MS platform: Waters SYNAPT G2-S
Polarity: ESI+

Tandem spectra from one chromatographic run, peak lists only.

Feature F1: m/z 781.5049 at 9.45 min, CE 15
781.5068 100
761.3259 3
756.4696 3
751.9754 3
738.9608 3
727.1088 4
199.0943 3
184.0734 11
133.0865 3
89.0604 5

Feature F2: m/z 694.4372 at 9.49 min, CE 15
694.4374 100
670.2595 6
668.5784 7
666.0757 12
660.0026 7
651.3994 7
646.0596 6
641.4099 6
133.0859 7
89.0604 13

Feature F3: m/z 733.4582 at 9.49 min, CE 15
733.4676 52
733.4538 100
731.9536 14
723.4522 16
716.9406 15
714.1110 14
403.2336 15
359.2079 13
133.0867 16
89.0601 20

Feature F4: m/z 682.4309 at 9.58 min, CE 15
682.4233 100
662.0804 35
654.2179 39
651.3804 44
625.8878 35
546.3542 42
519.5944 34
461.2739 40
133.0868 46
89.0609 39

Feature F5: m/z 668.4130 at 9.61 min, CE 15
668.4169 100
668.4034 72
661.4091 7
654.6045 9
654.4064 11
653.3999 7
616.3839 9
311.2962 27
283.2636 42
89.0596 11

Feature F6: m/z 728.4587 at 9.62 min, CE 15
728.4528 100
726.9310 32
719.4457 28
710.4297 25
708.3117 29
706.8819 21
701.4320 25
700.0934 22
688.4094 21
89.0606 64

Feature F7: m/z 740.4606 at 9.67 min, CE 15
740.4691 37
740.4509 100
738.9601 19
738.8688 14
738.7880 14
714.7726 23
622.3774 13
387.2352 14
133.0865 13
89.0604 31

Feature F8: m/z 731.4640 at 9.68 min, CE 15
731.4571 100
729.8475 6
723.4545 10
709.5023 6
663.4111 6
641.3831 8
593.3743 9
539.9929 6
413.2415 6
89.0601 16

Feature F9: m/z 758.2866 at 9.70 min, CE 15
756.7332 63
756.6688 100
756.4731 66
754.9635 54
748.9674 55
742.4803 51
732.4601 52
729.6110 77
724.4485 53
724.0557 68

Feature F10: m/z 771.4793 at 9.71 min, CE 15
771.4781 100
762.8934 5
741.8596 5
731.9661 4
728.5950 4
709.4326 5
700.1030 5
681.0807 4
610.3699 4
89.0603 9

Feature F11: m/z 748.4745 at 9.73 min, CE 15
748.4684 100
746.9658 26
735.6566 16
733.4455 20
728.6127 24
715.4399 31
713.4405 18
705.9349 16
699.5759 20
89.0604 40

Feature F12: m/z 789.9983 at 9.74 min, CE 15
789.9982 100
788.4825 11
770.4766 5
765.4723 7
763.7958 4
763.6356 5
753.4530 5
733.8004 4
724.0532 7
89.0608 7

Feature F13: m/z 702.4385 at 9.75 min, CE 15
702.4430 85
700.7464 14
688.0114 23
683.4164 12
603.6604 12
593.3632 20
184.0744 100
133.0860 17
125.0009 13
89.0602 18

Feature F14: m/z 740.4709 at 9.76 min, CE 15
740.4780 87
738.9569 86
726.3488 100
709.9528 57
697.6429 60
695.1338 65
661.4042 71
191.1271 86
133.0864 90
89.0600 87

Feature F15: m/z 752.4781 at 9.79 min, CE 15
752.4691 100
741.4416 20
734.4521 15
731.1990 19
722.6313 16
721.4500 17
714.1030 16
186.1255 16
133.0877 26
87.0441 16

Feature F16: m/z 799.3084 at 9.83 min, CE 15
799.3029 100
797.7527 57
797.7348 60
797.4883 81
797.3105 32
775.6508 47
772.8115 33
770.9667 32
765.2764 43
738.9402 45

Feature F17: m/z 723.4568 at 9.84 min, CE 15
723.4539 100
718.4382 10
697.4338 15
695.4258 19
695.2586 14
694.9259 12
607.3762 10
568.1526 9
547.3442 7
89.0602 19

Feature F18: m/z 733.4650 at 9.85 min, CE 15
733.4574 100
707.4224 17
682.2787 17
599.8806 16
563.3412 21
526.5129 17
427.2614 20
417.2448 19
359.2030 20
89.0603 52

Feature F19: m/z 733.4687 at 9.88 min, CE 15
733.4762 52
733.4664 100
720.0944 22
709.4399 18
607.3759 17
585.3455 16
475.2888 18
453.2823 16
431.2652 21
89.0597 33

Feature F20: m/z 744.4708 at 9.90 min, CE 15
744.4646 100
742.9438 5
736.6214 8
733.9518 6
727.9451 5
726.9560 6
722.3082 6
719.4514 6
715.6428 6
184.0716 8

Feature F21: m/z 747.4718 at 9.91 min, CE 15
747.4640 100
745.9599 10
739.4512 9
736.4504 14
724.8770 7
722.4282 8
719.6176 7
715.4440 8
423.7628 7
89.0603 8

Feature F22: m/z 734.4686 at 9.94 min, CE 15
734.4706 100
732.9518 37
730.6203 25
724.4453 49
722.2958 61
714.0118 26
710.1461 29
709.7742 34
707.4292 24
89.0598 32

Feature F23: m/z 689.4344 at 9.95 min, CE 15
689.4401 56
689.4254 100
672.6698 26
672.5775 16
667.9836 31
665.7536 32
665.4228 18
659.5544 18
548.3328 20
89.0606 19

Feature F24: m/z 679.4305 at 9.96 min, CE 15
679.4255 100
677.9235 20
672.4102 17
671.0787 19
668.4123 44
662.4103 17
657.4042 22
548.3408 18
213.1124 21
89.0595 22

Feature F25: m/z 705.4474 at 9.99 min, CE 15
705.4389 100
703.4459 24
697.5993 19
695.4461 19
690.9269 17
689.2223 13
671.6130 16
534.3252 13
213.1157 17
89.0599 20

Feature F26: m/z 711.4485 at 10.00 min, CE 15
711.4539 44
711.4404 100
700.6457 32
683.0920 21
682.5917 23
680.0341 23
663.5639 23
523.3231 22
133.0865 26
89.0604 33

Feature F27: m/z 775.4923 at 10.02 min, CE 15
775.4877 100
773.8857 11
773.4855 9
767.8038 8
753.4693 9
752.6835 9
751.4631 9
716.9379 9
716.3008 9
89.0604 9

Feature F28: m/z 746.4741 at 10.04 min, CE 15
746.4682 100
743.2588 9
739.4543 9
737.9664 12
735.8690 9
722.5109 8
722.4473 10
692.4321 16
492.7914 8
89.0599 11

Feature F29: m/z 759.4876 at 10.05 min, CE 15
748.9675 44
746.1431 47
734.2985 48
731.4520 100
731.2820 44
703.4348 45
688.6242 50
667.9120 45
414.4598 41
89.0610 65

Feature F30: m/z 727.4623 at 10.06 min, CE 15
727.4567 100
718.4430 9
717.1199 9
715.6153 10
702.4318 14
702.2693 9
697.4453 14
633.7276 10
622.3791 9
359.2012 9

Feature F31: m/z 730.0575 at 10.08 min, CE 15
730.0585 100
715.2323 8
712.6943 10
708.1738 9
704.6031 22
700.9389 9
690.9446 9
671.5576 15
502.3330 9
89.0599 15

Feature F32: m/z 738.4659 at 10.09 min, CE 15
738.4633 100
727.2819 3
724.0376 4
712.6192 3
709.7807 3
706.4435 6
692.4382 5
643.9097 3
359.2038 3
89.0602 6

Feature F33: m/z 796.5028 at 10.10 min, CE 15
796.5121 61
796.4967 100
794.9963 20
787.9781 16
785.5811 14
770.6904 16
770.4830 18
768.4277 15
762.4750 29
89.0611 25

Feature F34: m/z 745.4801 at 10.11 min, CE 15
739.4470 55
736.8815 100
734.1251 79
729.5967 63
726.6561 48
716.9506 51
697.0089 79
690.2637 61
689.9261 74
89.0604 76

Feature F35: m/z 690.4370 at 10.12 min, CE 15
690.4371 100
688.8304 48
682.7579 19
677.7422 11
660.8989 22
624.1847 12
486.4945 12
359.2016 12
184.0735 13
89.0603 18

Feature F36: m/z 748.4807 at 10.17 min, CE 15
744.0868 72
738.4535 95
724.4642 92
724.4505 100
720.8449 74
719.4471 83
709.4517 91
690.1932 96
682.4160 71
267.8385 82

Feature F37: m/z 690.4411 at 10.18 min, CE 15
690.4360 100
684.5031 10
676.0882 12
665.9742 10
660.9190 11
644.0714 13
636.5624 10
529.3268 11
462.2839 12
89.0603 11

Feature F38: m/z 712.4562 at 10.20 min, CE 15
712.4474 100
695.2010 5
685.4202 7
680.0428 4
671.7756 5
670.5759 5
638.9930 5
614.3770 5
555.5938 5
59.0494 6

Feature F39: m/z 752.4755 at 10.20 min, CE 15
752.4716 100
743.4488 21
741.8810 29
741.4711 34
726.9431 20
721.2530 29
721.0549 29
710.4355 36
690.2998 21
89.0600 24

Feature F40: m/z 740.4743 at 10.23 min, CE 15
733.4430 73
730.4652 65
727.2444 88
707.4128 75
557.3373 79
519.5703 65
462.0307 69
461.2868 65
450.2762 66
89.0603 100

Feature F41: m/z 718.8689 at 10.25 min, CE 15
716.9578 54
716.9382 82
612.3874 59
610.3899 52
563.3525 59
549.3204 78
468.2877 100
461.2787 69
432.2553 63
417.2480 67

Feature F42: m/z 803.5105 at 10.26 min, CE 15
803.5016 100
789.2550 26
770.8995 18
763.4774 18
745.4765 18
730.4399 22
622.4813 18
621.4926 20
621.4794 28
89.0613 29

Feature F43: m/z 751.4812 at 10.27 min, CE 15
751.4751 100
734.4379 53
726.5901 46
724.2830 49
720.8568 84
709.4661 46
695.4524 50
635.3942 55
591.8675 60
89.0607 51

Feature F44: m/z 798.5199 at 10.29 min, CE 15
798.5278 100
794.9878 40
785.4786 40
772.9774 38
772.6462 40
756.9756 40
669.8275 52
475.2879 37
113.9289 38
89.0603 47

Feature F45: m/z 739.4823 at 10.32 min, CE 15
729.1303 40
716.4545 37
712.1020 63
704.0309 41
687.5986 37
671.4147 63
588.2417 39
577.8433 47
483.7887 42
89.0597 100

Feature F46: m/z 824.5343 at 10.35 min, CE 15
824.5325 100
812.0950 89
795.3235 46
790.7010 83
788.2932 45
786.4883 43
786.2308 44
738.4614 57
703.0286 46
647.6590 48

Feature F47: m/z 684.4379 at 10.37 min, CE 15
676.3375 57
672.9355 52
670.4166 50
657.6996 53
643.3948 50
609.7010 53
446.2857 52
373.2186 53
301.7762 50
89.0600 100

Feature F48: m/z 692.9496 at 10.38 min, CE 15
682.1464 79
681.4304 88
674.4202 100
671.4194 72
606.9786 71
528.0161 62
402.2351 60
397.0339 62
372.2365 60
368.2140 69

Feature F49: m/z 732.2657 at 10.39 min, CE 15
732.2552 100
730.7175 67
728.4875 51
724.4448 44
707.4433 47
704.2278 39
683.4271 42
679.7748 33
398.7250 36
184.0742 54

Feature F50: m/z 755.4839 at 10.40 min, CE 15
755.4838 2
745.7932 2
184.0738 100
125.0005 7
86.0968 9

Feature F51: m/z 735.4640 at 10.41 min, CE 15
735.4598 100
726.9499 12
724.2740 11
723.8556 25
723.6649 12
720.8950 12
706.9292 12
686.3120 25
498.3065 11
89.0602 13

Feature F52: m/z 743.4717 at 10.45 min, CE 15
743.4668 100
736.3732 14
732.8618 17
709.4463 17
709.4308 18
693.1563 16
668.6664 14
493.8040 17
340.8952 14
89.0597 22

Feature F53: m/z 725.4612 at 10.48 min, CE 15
725.4526 100
715.7259 35
714.8591 31
704.7863 32
702.9240 36
697.4195 42
639.4089 41
484.8940 33
213.1113 34
89.0607 47

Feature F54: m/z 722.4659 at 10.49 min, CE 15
722.4623 100
696.5769 79
694.9338 91
666.2355 95
626.7205 62
618.8867 60
544.6551 86
483.2985 57
373.2198 61
199.0969 58

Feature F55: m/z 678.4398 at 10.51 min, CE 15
670.1470 64
668.6749 78
668.5611 78
667.9910 63
666.2458 87
642.2125 54
549.3178 59
483.5663 66
461.0352 66
133.0856 100

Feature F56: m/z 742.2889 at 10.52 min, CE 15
742.2837 78
733.1089 64
729.6514 61
718.7070 69
715.5982 72
704.4228 62
666.0078 60
597.0643 63
522.5785 61
89.0599 100

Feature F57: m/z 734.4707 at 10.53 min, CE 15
734.4702 100
732.9547 57
731.6078 37
709.6088 31
694.4363 33
686.0403 34
666.3994 31
558.3452 32
445.2736 29
89.0609 44

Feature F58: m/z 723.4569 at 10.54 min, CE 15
723.4639 100
723.4468 56
714.6218 31
709.4531 23
702.7648 26
702.4502 22
697.7766 29
694.4322 32
647.3881 25
475.3009 26

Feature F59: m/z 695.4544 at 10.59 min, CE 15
695.4507 100
693.4616 39
689.3084 40
682.8259 48
674.5455 48
666.2017 58
614.8818 38
596.0381 38
507.3124 44
479.3021 37

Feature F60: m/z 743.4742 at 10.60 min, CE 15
743.4734 100
735.9923 40
729.6514 39
723.9604 47
715.4462 39
708.8407 50
617.9468 38
551.9294 36
511.4924 38
206.8008 39
